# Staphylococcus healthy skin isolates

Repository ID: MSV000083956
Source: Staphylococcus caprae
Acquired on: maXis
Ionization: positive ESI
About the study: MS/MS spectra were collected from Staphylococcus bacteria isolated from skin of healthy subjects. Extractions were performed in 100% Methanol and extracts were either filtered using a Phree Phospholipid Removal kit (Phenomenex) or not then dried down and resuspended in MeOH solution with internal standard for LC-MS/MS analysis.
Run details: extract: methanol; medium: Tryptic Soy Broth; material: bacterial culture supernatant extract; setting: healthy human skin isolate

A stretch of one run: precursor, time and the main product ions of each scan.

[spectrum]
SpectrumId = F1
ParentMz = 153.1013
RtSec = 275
125.0985 ... 12
135.0931 ... 13
153.0977 ... 100

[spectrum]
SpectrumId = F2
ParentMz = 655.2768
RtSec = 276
133.0820 ... 9
229.1549 ... 16
244.1261 ... 53
245.1103 ... 16
343.1797 ... 9
463.2133 ... 10
537.2522 ... 17
596.2510 ... 33
652.3999 ... 27
655.2771 ... 100

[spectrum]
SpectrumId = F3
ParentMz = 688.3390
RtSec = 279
183.1460 ... 45
211.1379 ... 27
229.1534 ... 52
326.2121 ... 98
327.2123 ... 30
335.1499 ... 100
363.1426 ... 36
573.2838 ... 43
574.2897 ... 35
688.3491 ... 36

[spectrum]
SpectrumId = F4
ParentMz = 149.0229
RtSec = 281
149.0208 ... 100
149.0555 ... 14

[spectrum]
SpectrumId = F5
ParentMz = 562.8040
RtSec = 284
101.0717 ... 53
118.0823 ... 61
227.1066 ... 100
229.1360 ... 62
245.1227 ... 54
295.1672 ... 81
344.1820 ... 66
345.1891 ... 48
392.2227 ... 39
455.2652 ... 69

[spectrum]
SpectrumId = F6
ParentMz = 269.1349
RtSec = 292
189.1279 ... 12
219.0538 ... 8
223.2023 ... 4
246.9509 ... 5
252.2034 ... 5
269.1368 ... 100

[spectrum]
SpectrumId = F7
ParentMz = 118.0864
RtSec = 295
118.0033 ... 11
118.0607 ... 16
118.0845 ... 100
118.1909 ... 4
118.5318 ... 4

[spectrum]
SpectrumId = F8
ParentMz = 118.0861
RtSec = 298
117.0922 ... 10
118.0512 ... 15
118.0853 ... 100
118.1209 ... 7

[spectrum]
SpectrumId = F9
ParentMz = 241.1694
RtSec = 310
142.9534 ... 5
163.0726 ... 9
181.1140 ... 9
182.0775 ... 10
204.1043 ... 7
206.1580 ... 10
241.1681 ... 100

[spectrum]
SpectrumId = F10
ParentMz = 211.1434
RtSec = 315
86.0931 ... 4
98.0582 ... 6
105.0304 ... 4
125.0593 ... 6
149.0544 ... 5
154.0706 ... 5
155.1072 ... 4
166.1233 ... 5
183.1536 ... 4
211.1395 ... 100

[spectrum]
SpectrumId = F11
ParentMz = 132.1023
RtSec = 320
86.0804 ... 12
86.0965 ... 45
87.0862 ... 14
104.1086 ... 13
115.0887 ... 14
132.1035 ... 100

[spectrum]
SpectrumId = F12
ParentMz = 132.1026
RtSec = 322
86.0973 ... 92
132.1005 ... 100

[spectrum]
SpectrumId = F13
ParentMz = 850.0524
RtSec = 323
175.9896 ... 13
195.0804 ... 7
228.9139 ... 10
431.9264 ... 10
655.9683 ... 15
675.9744 ... 16
676.9786 ... 9
808.0072 ... 100
809.0005 ... 29
850.0502 ... 55

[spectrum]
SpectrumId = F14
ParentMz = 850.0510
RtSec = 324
228.9006 ... 13
245.9371 ... 16
317.9415 ... 9
436.9293 ... 9
543.9692 ... 9
635.9727 ... 10
675.9836 ... 13
808.0019 ... 100
808.9946 ... 48
850.0490 ... 92

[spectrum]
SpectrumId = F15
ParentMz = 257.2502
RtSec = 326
86.0770 ... 91
95.0908 ... 76
135.0882 ... 28
174.0125 ... 78
197.1208 ... 85
199.1671 ... 100
212.1469 ... 61
235.0529 ... 56
240.1303 ... 81

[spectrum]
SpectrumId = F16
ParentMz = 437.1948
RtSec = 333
107.0847 ... 11
133.0234 ... 15
167.1554 ... 14
192.0204 ... 15
234.1547 ... 13
294.0747 ... 15
393.1110 ... 11
414.1943 ... 15
417.1368 ... 10
437.1904 ... 100

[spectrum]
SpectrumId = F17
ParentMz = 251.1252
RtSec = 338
117.0916 ... 17
123.0910 ... 6
251.1254 ... 100

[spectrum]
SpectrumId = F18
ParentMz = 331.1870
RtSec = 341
116.0583 ... 8
145.0751 ... 7
171.1216 ... 6
185.1245 ... 7
187.1136 ... 11
218.0810 ... 6
246.0098 ... 7
273.1639 ... 5
276.1486 ... 6
331.1889 ... 100

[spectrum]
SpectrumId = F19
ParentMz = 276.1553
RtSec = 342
123.0706 ... 66
186.0315 ... 65
232.9866 ... 38
233.7553 ... 16
238.2467 ... 32
260.1066 ... 100
261.1282 ... 44
274.2696 ... 53

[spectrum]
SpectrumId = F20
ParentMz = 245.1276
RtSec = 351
120.0844 ... 16
203.0584 ... 30
223.0042 ... 26
245.1272 ... 100

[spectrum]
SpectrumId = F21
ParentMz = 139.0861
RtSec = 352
121.0751 ... 17
139.0856 ... 100

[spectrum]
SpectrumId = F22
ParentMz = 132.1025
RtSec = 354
86.0815 ... 12
86.0955 ... 10
87.1021 ... 31
128.0468 ... 5
132.0998 ... 100

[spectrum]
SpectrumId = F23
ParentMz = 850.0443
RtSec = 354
221.9498 ... 8
267.0018 ... 9
359.9434 ... 9
563.9729 ... 10
675.8099 ... 7
675.9775 ... 18
782.4182 ... 9
807.8850 ... 8
808.0048 ... 100
809.0114 ... 24

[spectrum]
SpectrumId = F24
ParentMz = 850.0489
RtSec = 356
193.0681 ... 7
247.9247 ... 9
299.9246 ... 7
302.8201 ... 8
340.9177 ... 9
431.9661 ... 11
675.9814 ... 11
808.0061 ... 100
809.0035 ... 19
850.0590 ... 26

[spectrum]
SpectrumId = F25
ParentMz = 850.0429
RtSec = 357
227.9289 ... 11
232.9292 ... 11
299.9281 ... 13
550.1522 ... 10
655.9590 ... 14
807.9089 ... 15
807.9973 ... 100
808.9974 ... 28
810.0098 ... 22
850.0486 ... 32

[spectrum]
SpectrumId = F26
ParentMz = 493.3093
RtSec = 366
219.1058 ... 24
238.8558 ... 14
292.9218 ... 11
299.1705 ... 24
301.1461 ... 10
310.1614 ... 14
331.2091 ... 11
349.9544 ... 12
491.2588 ... 13
493.3053 ... 100

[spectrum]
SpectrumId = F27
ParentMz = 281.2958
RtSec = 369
141.1216 ... 11
149.9435 ... 2
163.1239 ... 11
169.1202 ... 11
221.1290 ... 8
231.0979 ... 10
245.2235 ... 13
254.0516 ... 8
265.1842 ... 10
281.2981 ... 100

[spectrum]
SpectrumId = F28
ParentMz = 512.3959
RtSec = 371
171.1133 ... 5
217.1363 ... 8
246.1372 ... 7
255.2323 ... 36
307.2039 ... 6
312.2866 ... 30
314.3006 ... 5
338.2974 ... 5
356.7054 ... 5
512.3980 ... 100

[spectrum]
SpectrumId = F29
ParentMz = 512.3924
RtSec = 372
184.9799 ... 13
245.1022 ... 15
254.2444 ... 14
255.2268 ... 37
256.2358 ... 16
282.8327 ... 13
312.2560 ... 13
312.2840 ... 29
338.2110 ... 13
512.3849 ... 100

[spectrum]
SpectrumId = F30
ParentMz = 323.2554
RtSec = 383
164.9366 ... 17
201.0070 ... 10
208.8607 ... 9
220.9996 ... 12
241.1149 ... 13
265.1676 ... 17
268.9605 ... 9
269.1353 ... 9
321.2468 ... 15
323.2524 ... 100

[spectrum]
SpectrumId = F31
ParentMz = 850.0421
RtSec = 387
299.9596 ... 12
341.1491 ... 13
451.9795 ... 12
478.0160 ... 12
544.9595 ... 28
675.9567 ... 17
808.0023 ... 100
808.9897 ... 25
809.9905 ... 28
850.0483 ... 56

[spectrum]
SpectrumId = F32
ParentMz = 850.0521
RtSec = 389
235.9763 ... 16
328.9684 ... 15
414.1566 ... 13
455.1505 ... 17
655.9912 ... 25
675.9824 ... 26
807.9976 ... 100
808.9495 ... 15
809.0024 ... 26
850.0547 ... 57

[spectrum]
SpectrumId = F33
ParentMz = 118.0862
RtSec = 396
100.0763 ... 11
104.9986 ... 4
118.0864 ... 100

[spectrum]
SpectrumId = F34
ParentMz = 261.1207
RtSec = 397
98.0612 ... 100
136.0805 ... 73
219.1043 ... 42
242.1654 ... 72

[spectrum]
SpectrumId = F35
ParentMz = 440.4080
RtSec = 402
140.0677 ... 17
183.1409 ... 13
232.0502 ... 14
283.2574 ... 28
284.2516 ... 16
340.2927 ... 24
340.3217 ... 41
421.3448 ... 12
438.1953 ... 16
440.4079 ... 100

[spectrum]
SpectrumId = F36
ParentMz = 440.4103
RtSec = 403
173.0849 ... 24
211.1358 ... 19
232.7821 ... 29
284.2652 ... 35
326.0479 ... 21
341.3203 ... 18
342.0626 ... 19
342.3276 ... 24
385.3340 ... 17
440.4130 ... 100

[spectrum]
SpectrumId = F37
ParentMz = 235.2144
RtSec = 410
123.0380 ... 17
191.1400 ... 20
212.0122 ... 11
213.9648 ... 16
235.2148 ... 100

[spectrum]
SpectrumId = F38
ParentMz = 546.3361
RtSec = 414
256.1330 ... 9
263.0429 ... 36
319.1093 ... 30
375.1714 ... 74
376.1759 ... 24
431.2369 ... 53
487.2952 ... 100
488.1965 ... 8
488.2639 ... 11
488.3019 ... 34

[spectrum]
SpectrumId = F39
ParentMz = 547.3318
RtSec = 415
263.0441 ... 45
319.1060 ... 25
320.1112 ... 15
375.1740 ... 72
376.1765 ... 12
431.2353 ... 39
432.2410 ... 14
487.2999 ... 100
488.2983 ... 27
509.2812 ... 16

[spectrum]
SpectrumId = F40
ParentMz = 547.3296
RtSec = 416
263.0290 ... 18
263.0518 ... 48
319.1187 ... 39
375.1731 ... 100
376.1346 ... 12
431.2241 ... 20
432.2019 ... 12
487.3058 ... 67
488.3032 ... 43
489.2967 ... 18

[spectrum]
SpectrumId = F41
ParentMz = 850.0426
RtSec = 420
238.9579 ... 9
348.9716 ... 8
480.0049 ... 8
523.9247 ... 8
543.9559 ... 20
675.9960 ... 13
695.9695 ... 10
807.9980 ... 100
809.0118 ... 17
850.0369 ... 27

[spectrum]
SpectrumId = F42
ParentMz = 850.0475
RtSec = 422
234.9747 ... 12
248.9175 ... 15
471.9637 ... 13
563.9537 ... 15
675.9767 ... 24
808.0051 ... 100
808.9890 ... 18
809.0217 ... 13
810.0454 ... 13
850.0469 ... 33

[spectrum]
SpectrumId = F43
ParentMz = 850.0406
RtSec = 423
345.8998 ... 7
386.9454 ... 8
431.8954 ... 9
431.9447 ... 8
543.9587 ... 13
789.9229 ... 9
807.8184 ... 9
807.9049 ... 14
808.0057 ... 100
809.0075 ... 12

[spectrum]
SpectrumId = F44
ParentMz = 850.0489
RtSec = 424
175.9473 ... 11
319.9222 ... 22
339.9465 ... 13
451.9575 ... 15
543.9505 ... 23
675.9850 ... 21
808.0026 ... 100
808.9791 ... 20
809.0104 ... 35
850.0552 ... 59

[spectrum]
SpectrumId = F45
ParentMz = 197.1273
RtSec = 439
91.0564 ... 15
153.0480 ... 8
169.1273 ... 5
197.1255 ... 100

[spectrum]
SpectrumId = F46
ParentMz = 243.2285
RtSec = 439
85.1040 ... 14
103.0785 ... 20
117.0870 ... 4
177.1465 ... 20
243.2261 ... 100

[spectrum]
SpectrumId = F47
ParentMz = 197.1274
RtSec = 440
169.1279 ... 21
197.1263 ... 100

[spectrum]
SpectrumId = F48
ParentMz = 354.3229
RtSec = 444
99.9913 ... 18
183.2138 ... 18
313.2912 ... 40
321.1625 ... 21
331.3036 ... 100
332.3152 ... 26
336.3251 ... 39
337.3144 ... 25
339.2807 ... 19
354.3240 ... 40

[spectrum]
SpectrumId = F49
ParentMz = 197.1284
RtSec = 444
169.1282 ... 7
197.1292 ... 100

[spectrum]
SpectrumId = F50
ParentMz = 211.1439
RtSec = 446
110.0870 ... 5
154.0794 ... 18
211.1401 ... 100

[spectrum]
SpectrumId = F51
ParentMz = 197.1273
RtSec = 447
80.9517 ... 5
197.1273 ... 100

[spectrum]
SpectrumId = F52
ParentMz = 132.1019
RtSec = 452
86.0948 ... 35
126.0810 ... 7
132.1035 ... 100

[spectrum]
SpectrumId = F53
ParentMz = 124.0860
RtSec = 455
115.9638 ... 17
124.0864 ... 100

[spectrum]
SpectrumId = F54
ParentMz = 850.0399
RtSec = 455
161.0304 ... 10
189.0470 ... 10
230.9218 ... 8
247.9391 ... 9
248.9250 ... 10
294.9056 ... 9
317.9374 ... 15
319.9262 ... 13
807.9989 ... 100
808.9990 ... 36

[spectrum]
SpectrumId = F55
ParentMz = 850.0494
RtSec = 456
175.1217 ... 11
245.9224 ... 13
245.9405 ... 17
267.1288 ... 12
282.1110 ... 11
416.8135 ... 15
675.9641 ... 14
807.9923 ... 100
809.0121 ... 12
810.0046 ... 12

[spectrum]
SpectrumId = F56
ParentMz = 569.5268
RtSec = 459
135.1209 ... 4
221.2155 ... 5
239.2268 ... 7
284.3087 ... 6
313.2900 ... 4
358.6955 ... 4
412.2043 ... 4
551.5219 ... 4
566.5770 ... 4
569.5273 ... 100

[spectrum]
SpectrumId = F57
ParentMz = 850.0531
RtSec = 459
245.9405 ... 9
247.9332 ... 7
319.9318 ... 6
331.2110 ... 7
563.9689 ... 8
675.9796 ... 13
807.8816 ... 7
808.0003 ... 100
809.0020 ... 24
810.0115 ... 8

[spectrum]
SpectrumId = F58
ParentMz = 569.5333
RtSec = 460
95.0847 ... 23
117.0679 ... 15
163.1098 ... 14
230.1062 ... 26
313.2923 ... 14
317.2163 ... 14
551.5170 ... 14
552.5151 ... 12
567.3270 ... 14
569.5351 ... 100

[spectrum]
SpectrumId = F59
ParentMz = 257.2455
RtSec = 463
85.0953 ... 6
89.0621 ... 13
109.1003 ... 18
118.0540 ... 9
169.1198 ... 11
215.1933 ... 6
235.9291 ... 4
257.2436 ... 100

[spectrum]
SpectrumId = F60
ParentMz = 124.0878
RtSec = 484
123.0696 ... 7
123.0940 ... 13
124.0411 ... 10
124.0873 ... 100

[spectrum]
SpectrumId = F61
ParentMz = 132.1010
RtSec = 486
86.0988 ... 33
121.9701 ... 8
132.1036 ... 100

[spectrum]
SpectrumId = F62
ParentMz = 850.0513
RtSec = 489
235.1266 ... 9
236.9527 ... 10
300.0204 ... 12
319.9397 ... 9
436.9497 ... 12
543.9532 ... 16
675.9807 ... 26
807.9950 ... 100
809.0052 ... 11
850.0501 ... 35

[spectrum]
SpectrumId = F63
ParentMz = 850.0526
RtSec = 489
246.9298 ... 29
291.9327 ... 19
359.9659 ... 19
399.2658 ... 20
543.9240 ... 23
675.9804 ... 26
807.8917 ... 28
808.0057 ... 100
808.9902 ... 32
850.0478 ... 58

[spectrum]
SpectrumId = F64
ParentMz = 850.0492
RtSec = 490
241.9596 ... 13
245.9428 ... 12
246.9203 ... 14
327.0683 ... 12
563.9542 ... 17
675.8416 ... 13
676.9502 ... 12
808.0013 ... 100
809.0004 ... 33
850.0547 ... 69

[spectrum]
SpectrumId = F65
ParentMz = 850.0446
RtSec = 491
236.9603 ... 12
248.9233 ... 11
319.9155 ... 20
339.9465 ... 11
451.9592 ... 13
675.9818 ... 27
807.9006 ... 14
808.0035 ... 100
809.0115 ... 19
850.0344 ... 31

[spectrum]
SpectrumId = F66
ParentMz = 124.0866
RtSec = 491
115.9546 ... 8
124.0860 ... 100

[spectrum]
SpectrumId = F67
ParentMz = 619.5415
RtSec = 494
190.9797 ... 18
227.9113 ... 16
230.9023 ... 15
274.9304 ... 16
288.9260 ... 15
478.0271 ... 17
493.9696 ... 17
540.0086 ... 15
559.4867 ... 17
619.5482 ... 100

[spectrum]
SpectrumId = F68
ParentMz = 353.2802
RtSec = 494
147.0697 ... 13
219.1849 ... 12
313.2876 ... 11
331.2487 ... 17
331.3133 ... 21
332.2839 ... 13
332.3135 ... 15
351.2503 ... 21
351.2979 ... 13
353.2805 ... 100

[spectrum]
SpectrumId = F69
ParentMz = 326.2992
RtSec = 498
95.0814 ... 23
97.0935 ... 17
103.0766 ... 18
165.1714 ... 15
197.2212 ... 16
267.2669 ... 56
285.2788 ... 100
303.2770 ... 26
303.2921 ... 26
326.2989 ... 66

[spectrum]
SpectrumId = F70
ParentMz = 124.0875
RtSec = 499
123.0827 ... 8
123.9642 ... 10
124.0487 ... 13
124.0897 ... 100
124.1261 ... 4

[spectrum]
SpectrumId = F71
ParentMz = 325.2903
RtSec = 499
97.1087 ... 17
137.1301 ... 14
221.1528 ... 26
249.2479 ... 20
267.2326 ... 27
267.2542 ... 13
284.3101 ... 22
285.2739 ... 100
289.1880 ... 14
325.2901 ... 74

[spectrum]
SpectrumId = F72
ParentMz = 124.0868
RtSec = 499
124.0435 ... 14
124.0878 ... 100

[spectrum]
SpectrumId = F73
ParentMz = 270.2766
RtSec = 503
95.0863 ... 16
124.0864 ... 21
162.9654 ... 17
211.1361 ... 13
270.2737 ... 100

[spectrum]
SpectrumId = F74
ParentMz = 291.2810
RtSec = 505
218.8587 ... 100

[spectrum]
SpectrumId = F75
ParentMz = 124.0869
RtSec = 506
123.0620 ... 10
123.0884 ... 7
124.0577 ... 11
124.0871 ... 100

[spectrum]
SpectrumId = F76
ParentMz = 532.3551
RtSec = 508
198.9013 ... 13
249.0491 ... 28
249.0683 ... 53
305.1207 ... 41
361.1219 ... 14
361.1894 ... 57
417.2509 ... 47
473.3157 ... 100
474.3237 ... 44
474.3567 ... 23

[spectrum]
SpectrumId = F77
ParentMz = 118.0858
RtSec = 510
76.9308 ... 26
118.0856 ... 100

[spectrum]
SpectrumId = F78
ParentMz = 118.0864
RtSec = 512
118.0554 ... 16
118.0862 ... 100

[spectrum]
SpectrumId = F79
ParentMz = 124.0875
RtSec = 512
123.0638 ... 6
123.0885 ... 4
123.9643 ... 14
124.0369 ... 3
124.0882 ... 100

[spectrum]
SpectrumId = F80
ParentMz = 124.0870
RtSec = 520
79.8846 ... 4
124.0868 ... 100

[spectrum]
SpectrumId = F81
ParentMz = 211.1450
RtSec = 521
188.0417 ... 6
211.1427 ... 100

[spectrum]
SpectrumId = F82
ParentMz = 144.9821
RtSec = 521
121.9651 ... 52
122.7661 ... 5
144.9795 ... 100

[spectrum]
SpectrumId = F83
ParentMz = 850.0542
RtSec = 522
185.0953 ... 16
326.1693 ... 17
402.8824 ... 17
807.8948 ... 25
808.0042 ... 100
808.0611 ... 83
808.1425 ... 33
809.0439 ... 19
809.0903 ... 16
850.0424 ... 47

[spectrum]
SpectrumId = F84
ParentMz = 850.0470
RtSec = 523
227.9310 ... 10
245.9381 ... 9
271.1141 ... 8
297.9264 ... 8
411.9511 ... 11
501.0084 ... 9
675.9786 ... 12
807.9985 ... 100
809.0101 ... 26
850.0493 ... 54

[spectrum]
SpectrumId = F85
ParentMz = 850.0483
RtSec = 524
317.9360 ... 14
431.9344 ... 27
451.9398 ... 21
523.9309 ... 16
563.9701 ... 16
655.9249 ... 16
675.9888 ... 16
808.0045 ... 100
809.0090 ... 21
850.0367 ... 44

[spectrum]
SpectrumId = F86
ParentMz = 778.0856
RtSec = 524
117.0925 ... 77
317.9405 ... 25
457.2532 ... 27
561.9797 ... 32
693.8155 ... 23
693.9966 ... 100
694.9570 ... 23
695.9894 ... 32
737.0565 ... 22
778.0901 ... 43

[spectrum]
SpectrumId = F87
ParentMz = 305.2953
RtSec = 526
80.9508 ... 68
83.0917 ... 100
133.0621 ... 50
149.1042 ... 21
269.0841 ... 49
299.9206 ... 59
303.1888 ... 65

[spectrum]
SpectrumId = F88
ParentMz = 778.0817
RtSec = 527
117.0881 ... 34
175.1295 ... 19
233.1716 ... 38
245.9521 ... 19
563.3643 ... 20
693.8805 ... 22
693.9781 ... 100
695.0043 ... 20
736.0273 ... 26
778.0897 ... 56

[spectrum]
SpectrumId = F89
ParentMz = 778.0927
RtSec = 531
95.0808 ... 23
159.0990 ... 27
219.1129 ... 23
253.9924 ... 35
353.8040 ... 26
477.1921 ... 33
541.9611 ... 27
693.9785 ... 100
736.0374 ... 21
737.0058 ... 33

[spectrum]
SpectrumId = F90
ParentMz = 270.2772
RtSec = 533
212.1536 ... 6
270.2786 ... 100

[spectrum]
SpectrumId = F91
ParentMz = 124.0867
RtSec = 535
123.0881 ... 10
124.0406 ... 5
124.0861 ... 100
124.2072 ... 2

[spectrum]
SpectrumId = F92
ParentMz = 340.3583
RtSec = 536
84.0444 ... 84
186.1788 ... 45
194.1122 ... 62
205.2013 ... 25
242.2359 ... 24
281.1316 ... 62
321.3169 ... 71
338.3313 ... 100

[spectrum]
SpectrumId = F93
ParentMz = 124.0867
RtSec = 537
123.0959 ... 4
124.0862 ... 100
124.3121 ... 1

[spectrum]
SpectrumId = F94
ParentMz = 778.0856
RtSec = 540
113.0643 ... 20
225.9251 ... 27
327.9810 ... 19
429.9247 ... 22
562.0052 ... 19
693.8887 ... 20
693.9916 ... 100
694.9965 ... 46
736.0240 ... 25
778.0876 ... 37

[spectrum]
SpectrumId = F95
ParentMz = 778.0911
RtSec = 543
87.0335 ... 42
225.9384 ... 32
327.0735 ... 29
337.9478 ... 52
495.2596 ... 35
664.4306 ... 31
693.9081 ... 42
693.9849 ... 100
694.9836 ... 56
736.0460 ... 74

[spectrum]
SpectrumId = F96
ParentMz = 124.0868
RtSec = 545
86.8175 ... 5
124.0871 ... 100

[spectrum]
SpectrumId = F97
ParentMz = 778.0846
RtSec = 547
228.9304 ... 19
355.0032 ... 19
355.0699 ... 32
357.9469 ... 22
371.1172 ... 32
449.9589 ... 18
561.9641 ... 21
693.9908 ... 100
736.0493 ... 20
778.0760 ... 53

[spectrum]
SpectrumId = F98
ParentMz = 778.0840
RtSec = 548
245.9460 ... 25
429.0898 ... 23
530.0623 ... 19
663.4568 ... 27
693.9536 ... 60
693.9877 ... 100
694.9801 ... 28
736.0380 ... 34
737.0574 ... 17
778.0807 ... 23

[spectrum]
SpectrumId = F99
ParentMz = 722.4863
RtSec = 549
327.0806 ... 22
439.2009 ... 30
495.2444 ... 34
495.2734 ... 43
551.3278 ... 25
607.3939 ... 26
663.3928 ... 31
663.4473 ... 100
664.4556 ... 55
685.4177 ... 24

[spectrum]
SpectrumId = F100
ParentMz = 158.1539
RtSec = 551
102.0934 ... 23
114.1309 ... 5
158.1512 ... 100
